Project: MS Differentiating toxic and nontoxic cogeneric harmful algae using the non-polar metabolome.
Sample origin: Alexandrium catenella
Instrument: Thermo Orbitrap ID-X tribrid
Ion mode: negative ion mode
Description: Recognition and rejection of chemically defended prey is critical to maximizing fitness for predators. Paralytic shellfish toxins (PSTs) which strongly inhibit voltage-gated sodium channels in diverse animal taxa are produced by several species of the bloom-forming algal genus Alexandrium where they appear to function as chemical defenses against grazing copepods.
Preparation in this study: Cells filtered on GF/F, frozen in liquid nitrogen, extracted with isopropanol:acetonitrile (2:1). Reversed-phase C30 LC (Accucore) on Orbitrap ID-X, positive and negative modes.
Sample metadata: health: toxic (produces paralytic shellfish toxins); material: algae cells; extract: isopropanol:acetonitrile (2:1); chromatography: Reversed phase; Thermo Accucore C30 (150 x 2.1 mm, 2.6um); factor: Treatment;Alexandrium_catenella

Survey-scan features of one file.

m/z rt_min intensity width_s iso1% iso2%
726.443 2.09 8.4e4 8 - -
773.414 2.10 4.2e5 5 47 -
469.285 2.10 4.1e5 4 20 -
885.465 2.10 3.1e5 20 - -
642.174 2.10 2.7e5 5 - -
513.311 2.10 2.0e5 4 - -
381.247 2.10 1.8e5 7 - -
1083.489 2.10 1.6e5 2 68 -
957.432 2.10 1.5e5 3 - -
589.322 2.10 9.6e4 4 - -
984.487 2.10 8.9e4 9 - -
601.029 2.10 8.4e4 13 - -
497.328 2.10 5.1e5 4 36 -
670.417 2.10 5.0e5 6 37 -
699.194 2.10 2.3e5 4 48 -
531.319 2.10 2.2e5 4 28 -
375.236 2.10 1.7e5 3 - -
557.336 2.10 1.4e5 3 - -
1279.355 2.10 1.2e5 3 125 72
776.434 2.10 1.2e5 11 - -
849.420 2.10 1.1e5 6 - -
836.517 2.10 1.1e5 6 - -
611.320 2.10 1.1e5 6 - -
945.488 2.10 1.0e5 5 - -
859.485 2.10 1.0e5 9 - -
903.416 2.10 9.4e4 4 - -
790.511 2.10 8.7e4 3 - -
841.438 2.11 4.4e5 6 45 -
879.478 2.11 2.6e5 6 40 -
611.469 2.11 2.5e5 3 40 -
741.443 2.11 2.2e5 4 40 -
1071.531 2.11 1.6e5 6 95 45
925.573 2.11 1.5e5 18 - -
746.470 2.11 1.5e5 4 65 -
1031.522 2.11 1.3e5 10 69 -
644.401 2.11 1.0e5 14 - -
831.454 2.11 9.0e4 6 - -
761.425 2.12 5.2e5 4 51 -
489.278 2.12 3.6e5 4 36 -
455.317 2.12 2.9e5 3 30 -
983.484 2.12 1.6e5 6 - -
905.492 2.12 1.1e5 19 62 -
1001.495 2.12 9.7e4 11 63 -
803.422 2.12 9.7e4 3 - -
768.951 2.12 9.5e4 4 - -
941.568 2.12 8.9e4 14 - -
871.565 2.13 3.6e5 3 64 -
423.291 2.13 3.5e5 8 42 -
791.426 2.13 2.7e5 4 49 -
991.518 2.13 2.0e5 3 - -
355.191 2.13 1.9e5 3 - -
785.412 2.13 1.8e5 5 37 -
985.499 2.13 1.6e5 7 - -
740.459 2.13 1.3e5 5 - -
1270.534 2.13 1.3e5 6 - -
861.410 2.13 9.8e4 7 - -
927.479 2.13 9.8e4 8 - -
742.475 2.13 9.0e4 6 - -
285.207 2.13 8.9e4 4 - -
469.030 2.13 8.8e4 19 - -
467.014 2.13 8.5e4 40 - -
662.346 2.14 3.4e5 5 41 -
401.270 2.14 2.5e5 3 - -
691.427 2.14 2.0e5 3 - -
854.543 2.14 1.7e5 4 - -
639.387 2.14 1.4e5 4 - -
833.437 2.14 1.3e5 4 - -
341.212 2.14 1.2e5 4 - -
686.412 2.14 1.2e5 3 - -
719.140 2.14 1.2e5 8 - -
695.380 2.14 1.1e5 3 - -
719.257 2.14 1.1e5 4 - -
749.425 2.15 3.6e5 3 42 35
962.564 2.15 2.6e5 9 74 -
678.443 2.15 2.0e5 4 49 -
959.502 2.15 1.9e5 4 51 -
744.454 2.15 1.9e5 4 65 -
787.428 2.15 1.8e5 8 57 -
923.557 2.15 1.5e5 14 - -
907.562 2.15 1.4e5 12 - -
696.433 2.15 1.3e5 4 - -
665.403 2.15 1.1e5 3 - -
564.338 2.15 1.0e5 3 - -
241.011 2.15 1.0e5 3 - -
489.302 2.15 8.9e4 3 - -
429.286 2.16 2.2e5 4 - -
924.570 2.16 2.0e5 17 - -
1067.544 2.16 2.0e5 27 - -
614.391 2.16 1.9e5 4 - -
799.428 2.16 1.8e5 4 66 -
940.564 2.16 1.7e5 22 - -
749.415 2.16 1.1e5 7 - -
720.352 2.17 4.8e5 4 45 -
395.247 2.17 4.2e5 3 18 -
845.470 2.17 3.6e5 7 - -
966.541 2.17 2.8e5 7 68 -
988.963 2.17 2.5e5 4 - -
745.384 2.17 1.7e5 4 39 -
880.434 2.17 1.4e5 13 55 -
879.478 2.17 1.3e5 3 - -
